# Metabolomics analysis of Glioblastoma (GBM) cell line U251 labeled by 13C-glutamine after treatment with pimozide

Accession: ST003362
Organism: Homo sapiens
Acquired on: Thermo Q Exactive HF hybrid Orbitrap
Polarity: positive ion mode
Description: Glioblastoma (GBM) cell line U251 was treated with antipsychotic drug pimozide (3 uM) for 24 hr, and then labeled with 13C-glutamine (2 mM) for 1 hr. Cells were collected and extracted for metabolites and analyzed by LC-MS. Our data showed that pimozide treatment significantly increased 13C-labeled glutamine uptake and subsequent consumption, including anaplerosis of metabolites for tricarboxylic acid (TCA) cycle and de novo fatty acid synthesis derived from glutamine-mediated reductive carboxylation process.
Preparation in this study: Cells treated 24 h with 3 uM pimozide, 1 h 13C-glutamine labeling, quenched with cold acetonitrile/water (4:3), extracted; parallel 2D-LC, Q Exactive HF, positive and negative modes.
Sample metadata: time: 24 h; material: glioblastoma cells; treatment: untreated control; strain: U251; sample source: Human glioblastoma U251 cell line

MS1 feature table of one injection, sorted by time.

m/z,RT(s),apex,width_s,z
137.096,1030,2.8e5,7,-
235.130,1031,3.9e5,6,-
177.127,1031,2.6e5,6,1
323.146,1031,2.3e5,6,1
216.159,1031,1.5e5,4,-
318.190,1031,2.3e5,10,1
334.185,1031,2.5e5,7,-
339.140,1032,2.2e5,6,1
279.157,1032,2.7e5,7,1
274.201,1032,1.8e5,5,-
257.174,1032,1.5e5,6,-
246.169,1034,1.7e5,7,-
277.141,1034,3.2e5,3,1
260.185,1035,4.0e5,8,1
254.174,1036,5.6e5,4,1
276.157,1036,1.9e5,3,1
271.202,1036,7.9e5,2,1
200.164,1036,3.9e5,3,1
294.154,1037,1.5e5,3,-
214.180,1038,5.6e5,6,-
299.184,1038,1.6e5,6,-
321.166,1038,1.8e5,8,-
236.162,1038,3.2e5,6,-
232.190,1038,2.6e5,2,1
334.185,1039,2.0e5,3,-
339.140,1039,1.6e5,4,1
228.159,1039,4.8e5,3,1
193.122,1039,1.6e5,6,-
248.147,1040,1.8e5,5,-
230.154,1040,1.8e5,12,-
261.109,1040,1.6e5,2,1
209.153,1041,1.9e5,7,1
243.158,1041,1.7e5,11,-
265.141,1041,2.6e5,8,-
280.175,1043,5.6e5,4,-
101.059,1043,1.9e5,5,-
353.192,1044,1.8e5,3,1
442.336,1045,1.8e5,7,1
191.164,1046,1.0e6,4,1
300.180,1046,6.1e5,5,1
223.132,1046,2.8e5,5,-
208.190,1046,1.5e5,4,-
305.135,1046,1.7e5,4,-
239.163,1046,4.6e5,3,1
158.154,1047,4.1e5,4,1
327.140,1047,5.3e5,6,-
343.114,1047,1.7e5,6,1
285.203,1048,3.7e5,3,-
297.168,1048,2.1e5,4,-
321.166,1049,1.5e5,6,-
172.169,1050,2.6e5,3,1
241.143,1050,1.6e5,4,-
267.158,1050,1.7e5,21,-
322.185,1050,5.1e5,3,-
187.126,1051,9.9e5,3,1
286.164,1051,1.7e5,4,1
368.263,1051,4.4e5,5,1
269.174,1051,2.3e5,14,-
341.156,1051,1.8e5,6,-
336.201,1051,1.7e5,4,-
219.174,1052,1.2e6,8,-
332.188,1052,4.5e5,6,1
272.185,1052,3.1e5,3,1
351.177,1053,2.2e5,5,1
220.177,1053,1.9e5,7,-
365.192,1053,1.5e5,5,-
237.148,1054,3.7e5,5,1
401.178,1054,3.4e5,5,1
309.167,1055,1.5e5,74,1
169.122,1055,2.3e5,6,-
304.175,1055,2.0e5,6,1
265.177,1056,1.5e5,5,-
369.187,1056,1.8e5,13,-
167.143,1056,5.7e5,3,1
123.116,1056,2.4e5,5,-
207.135,1056,2.3e5,3,-
185.153,1056,6.6e5,3,1
239.127,1057,9.5e5,3,1
163.075,1057,6.5e5,3,1
235.180,1057,6.4e5,2,1
218.153,1057,1.8e5,3,1
227.164,1058,2.0e5,5,-
221.153,1059,1.1e6,3,1
181.122,1059,8.2e5,3,1
121.101,1059,7.6e5,3,1
199.180,1059,2.0e5,3,-
139.111,1059,3.9e5,3,-
203.143,1059,2.4e5,3,1
163.111,1059,1.6e5,3,-
246.169,1059,2.0e5,4,-
69.045,1059,3.5e5,28,-
227.125,1060,4.5e5,3,1
222.169,1060,9.5e5,3,-
87.044,1060,9.1e5,3,1
158.154,1060,1.0e6,3,-
288.216,1060,4.1e5,6,1
271.190,1060,4.1e5,7,-
237.147,1062,2.9e5,5,1
380.227,1063,1.8e5,6,1
385.182,1063,4.0e5,5,1
285.169,1063,2.3e5,5,1
307.096,1063,1.8e5,2,1
316.211,1063,1.4e5,15,1
235.190,1064,1.7e5,2,-
293.172,1064,6.8e5,7,1
277.140,1064,1.6e5,4,1
255.158,1064,3.4e5,4,-
251.127,1065,5.8e5,3,1
149.023,1065,4.7e5,2,-
233.117,1065,1.8e5,3,1
267.060,1065,1.6e5,2,1
223.096,1065,1.8e5,2,-
273.109,1065,1.5e5,3,-
242.174,1065,1.7e5,4,-
223.169,1065,3.8e5,3,-
311.146,1065,2.2e5,4,1
163.111,1066,2.2e5,3,1
343.294,1068,1.8e5,2,1
276.180,1068,1.5e5,3,-
296.242,1069,1.9e5,2,1
272.184,1070,2.5e5,12,-
307.151,1070,1.7e5,4,-
249.111,1070,1.4e5,3,-
225.148,1071,1.9e5,6,-
211.169,1072,2.2e5,6,-
255.195,1072,2.1e5,3,-
193.158,1072,2.1e5,6,1
268.188,1072,2.0e5,6,1
266.151,1072,4.2e5,5,-
339.177,1072,1.5e5,3,-
340.268,1072,3.2e5,2,1
243.099,1073,1.7e5,2,-
99.044,1073,1.5e5,4,-
109.101,1075,5.2e5,4,1
384.295,1075,1.5e5,2,1
274.201,1075,7.3e5,3,1
217.179,1075,1.5e5,2,-
257.174,1075,1.4e5,5,-
292.175,1075,1.5e5,3,-
272.185,1076,3.1e5,3,1
84.081,1076,2.8e5,119,-
221.153,1077,7.1e5,3,1
163.111,1077,3.3e5,3,1
279.093,1077,2.7e5,2,1
274.273,1078,3.9e5,6,-
260.167,1078,1.6e5,10,-
297.181,1078,5.2e5,2,1
309.209,1078,2.2e5,5,-
240.195,1080,1.8e5,2,-
204.138,1080,3.3e5,3,-
249.112,1080,2.2e5,2,1
290.268,1080,2.9e5,5,1
353.229,1081,1.8e5,3,1
272.221,1083,2.6e5,2,1
183.138,1083,1.8e5,6,1
74.096,1084,3.3e5,238,-
236.164,1084,1.0e6,3,1
281.173,1084,2.0e5,17,-
197.117,1084,1.6e5,4,-
310.200,1085,2.2e5,2,1
295.189,1086,2.1e5,13,1
338.217,1086,1.8e5,4,-
92.037,1086,1.7e5,3,-
426.305,1086,1.6e5,4,-
253.177,1087,4.7e5,3,1
265.143,1087,1.6e5,3,-
145.122,1087,5.3e5,2,-
127.111,1087,5.0e5,2,-
231.195,1087,6.3e5,2,1
284.185,1087,1.9e5,2,-
277.140,1087,5.9e5,3,1
300.217,1087,1.7e5,4,-
299.122,1087,2.5e5,2,1
141.091,1087,2.8e5,4,-
137.096,1087,2.0e5,6,-
293.114,1087,1.6e5,2,-
286.200,1088,2.6e5,6,-
223.169,1088,2.0e5,5,-
195.137,1088,2.0e5,4,-
123.080,1088,1.2e6,4,1
181.122,1088,2.9e5,4,1
263.163,1089,6.4e5,3,-
186.221,1089,7.3e5,14,-
251.163,1090,1.8e5,8,-
267.195,1090,3.0e5,3,1
318.190,1091,2.7e5,5,1
369.187,1091,1.4e5,5,1
225.148,1092,1.1e6,2,1
282.206,1092,8.5e5,2,1
199.169,1092,3.8e5,6,-
283.190,1094,3.1e5,5,-
250.209,1095,3.0e5,4,-
266.232,1096,5.5e5,4,1
241.179,1096,4.4e5,5,1
271.188,1096,3.2e5,4,-
258.206,1096,2.3e5,4,1
342.190,1096,1.7e5,2,-
197.117,1096,3.6e5,4,1
137.096,1096,2.0e5,5,-
233.174,1096,2.2e5,2,1
346.221,1097,2.5e5,4,-
299.182,1099,9.2e5,2,1
277.200,1099,7.7e5,2,1
171.138,1099,6.9e5,2,1
156.120,1100,1.6e5,23,-
302.195,1102,2.4e5,4,1
184.169,1102,1.5e5,3,-
267.194,1105,1.6e5,6,-
198.185,1107,2.1e5,3,1
235.132,1107,1.1e6,5,1
274.201,1107,3.6e5,5,1
253.179,1108,5.5e5,9,-
149.023,1109,4.6e5,2,1
177.054,1109,3.2e5,2,1
223.096,1109,2.7e5,2,1
294.227,1109,3.0e5,2,-
299.182,1109,2.5e5,3,-
338.252,1111,1.8e5,3,1
239.163,1112,1.2e6,3,-
217.122,1112,2.2e5,2,1
157.974,1112,1.8e5,118,-
108.517,1112,1.5e5,50,-
240.167,1112,1.8e5,3,-
237.148,1114,1.7e5,4,1
197.153,1115,6.2e5,2,1
139.111,1115,2.1e5,3,1
121.101,1115,2.9e5,4,1
327.007,1116,5.2e5,4,1
331.001,1116,1.6e5,4,-
329.004,1116,5.1e5,4,1
311.183,1118,2.8e5,3,1
249.148,1118,1.7e5,2,1
209.153,1118,1.1e6,3,1
179.106,1118,2.8e5,3,1
413.057,1119,2.7e5,3,1
183.138,1119,2.1e5,4,-
196.169,1119,4.1e5,2,1
99.512,1120,1.8e5,58,-
237.184,1120,6.3e5,3,-
272.221,1121,8.6e5,3,1
277.177,1121,3.8e5,4,1
300.252,1121,1.7e5,4,1
199.001,1122,4.2e5,101,-
139.988,1122,2.1e5,31,-
200.996,1122,1.7e5,86,-
92.037,1122,1.6e5,1,-
376.258,1123,1.2e6,2,1
421.316,1123,2.4e5,2,1
398.240,1123,2.2e5,2,1
228.195,1123,2.5e5,4,1
409.174,1124,4.6e5,2,1
387.192,1124,3.6e5,2,1
404.219,1124,2.0e5,2,-
309.205,1124,3.2e5,4,1
270.315,1124,1.6e5,3,1
269.209,1125,3.1e5,3,1
186.185,1125,2.0e5,3,1
213.184,1125,7.8e5,3,-
230.211,1125,1.8e5,3,1
208.169,1125,1.5e5,3,-
235.167,1125,1.4e5,4,-
346.221,1126,1.8e5,4,-
318.278,1126,1.5e5,10,-
362.216,1127,1.9e5,3,-
230.247,1129,4.4e5,12,-
311.182,1129,2.1e5,3,1
231.137,1130,1.6e5,3,-
432.236,1130,5.0e5,5,1
415.211,1130,2.1e5,5,1
437.192,1130,1.8e5,5,-
113.059,1131,8.2e5,3,-
301.164,1131,7.7e5,3,1
323.145,1131,6.8e5,7,-
256.226,1131,1.5e5,5,1
279.194,1131,1.9e5,3,1
184.985,1132,2.1e5,101,-
111.020,1132,2.0e5,36,-
297.205,1132,1.5e5,9,-
200.237,1135,2.3e5,14,-
328.211,1137,1.5e5,3,1
241.177,1138,3.3e5,3,-
219.195,1138,2.3e5,3,1
330.263,1138,1.7e5,5,1
335.218,1139,4.8e5,4,1
313.236,1139,2.5e5,4,-
280.248,1140,2.7e5,2,-
263.221,1140,2.0e5,2,1
253.179,1140,1.7e5,4,-
225.184,1141,3.0e5,3,1
269.172,1141,4.8e5,2,1
313.198,1142,2.5e5,2,1
308.243,1142,2.2e5,2,-
197.153,1142,2.0e5,7,1
307.224,1143,1.7e5,5,1
251.164,1143,2.1e5,4,1
310.200,1144,1.1e6,2,1
338.232,1144,1.5e5,2,1
198.185,1145,3.5e5,3,1
326.195,1147,1.5e5,3,1
332.279,1148,3.5e5,2,1
337.234,1148,2.3e5,3,-
272.258,1149,2.9e5,3,1
283.226,1149,2.3e5,3,1
151.148,1149,1.7e5,2,-
191.179,1149,4.0e5,2,1
265.215,1149,2.1e5,2,1
195.101,1150,2.9e5,3,-
376.305,1151,1.7e5,4,1
298.200,1153,3.9e5,2,1
337.104,1155,8.6e5,2,1
149.059,1155,1.8e5,2,-
332.148,1155,1.7e5,2,1
298.346,1156,2.7e5,4,1
200.201,1158,2.5e5,3,1
307.188,1158,1.5e5,9,1
378.211,1159,1.7e5,2,1
214.216,1164,2.0e5,2,1
289.237,1166,2.2e5,3,-
303.154,1166,1.8e5,2,-
145.122,1166,1.7e5,3,-
228.268,1167,3.8e5,19,-
269.163,1168,1.7e5,2,1
317.268,1169,2.2e5,2,1
253.179,1169,1.8e5,3,1
149.023,1170,2.8e5,2,1
251.127,1170,2.8e5,2,1
332.330,1172,8.6e5,6,1
255.193,1173,1.6e5,4,1
294.263,1174,2.3e5,3,-
241.216,1174,2.5e5,3,1
295.226,1175,3.7e5,3,-
309.205,1175,3.1e5,4,-
229.169,1175,1.7e5,29,-
219.195,1177,5.0e5,2,1
236.221,1177,3.8e5,3,1
200.201,1177,9.7e5,2,1
325.200,1177,2.5e5,2,1
327.077,1180,9.4e5,2,1
372.135,1180,2.1e5,2,1
349.059,1180,1.6e5,2,1
344.103,1180,2.1e5,2,1
496.339,1182,5.6e5,2,1
326.377,1182,1.7e5,4,1
98.984,1186,2.0e5,3,-
289.153,1186,1.7e5,2,1
258.278,1186,1.5e5,16,-
319.223,1187,5.2e5,3,1
314.268,1187,4.9e5,3,1
342.299,1187,2.4e5,2,1
214.216,1188,3.0e5,2,1
347.124,1189,4.9e5,2,1
207.116,1189,3.1e5,2,1
370.200,1189,2.4e5,2,1
179.085,1189,1.9e5,2,1
342.169,1189,1.6e5,2,-
235.169,1193,5.1e5,2,1
109.101,1194,2.9e5,7,1
303.252,1194,2.1e5,3,1
365.135,1195,3.0e5,2,1
249.184,1195,3.4e5,2,1
522.355,1196,2.4e5,2,1
284.331,1196,1.6e5,18,1
221.117,1198,4.0e5,2,1
322.237,1198,5.7e5,2,1
315.135,1198,2.0e5,2,1
277.213,1199,1.7e5,3,1
255.231,1199,3.1e5,4,1
360.361,1199,1.8e5,7,1
200.201,1200,5.6e5,3,-
221.153,1204,8.7e5,3,1
163.075,1204,6.5e5,5,1
269.208,1204,2.6e5,3,1
247.226,1204,1.6e5,3,1
343.153,1205,6.1e5,5,1
308.279,1205,6.1e5,3,1
360.180,1205,4.9e5,5,-
291.252,1205,2.6e5,3,1
352.305,1205,1.7e5,4,1
322.294,1205,5.4e5,4,1
267.231,1205,3.2e5,4,1
399.250,1205,5.9e5,2,1
305.268,1206,2.3e5,4,-
158.964,1207,3.8e5,71,-
91.054,1207,8.2e5,2,1
358.200,1207,7.7e5,2,1
156.138,1207,7.4e5,476,-
400.305,1207,4.8e5,2,1
362.925,1207,3.5e5,76,-
361.234,1207,3.3e5,2,1
444.332,1207,2.9e5,2,1
430.913,1207,2.5e5,58,-
92.037,1207,1.7e5,1,-
317.208,1207,1.6e5,2,1
205.086,1208,5.2e5,2,1
216.922,1208,3.5e5,285,-
74.096,1208,4.1e5,57,-
162.907,1208,1.6e5,109,-
214.216,1208,1.1e6,2,1
240.967,1208,2.5e5,79,-
283.224,1209,1.7e5,5,1
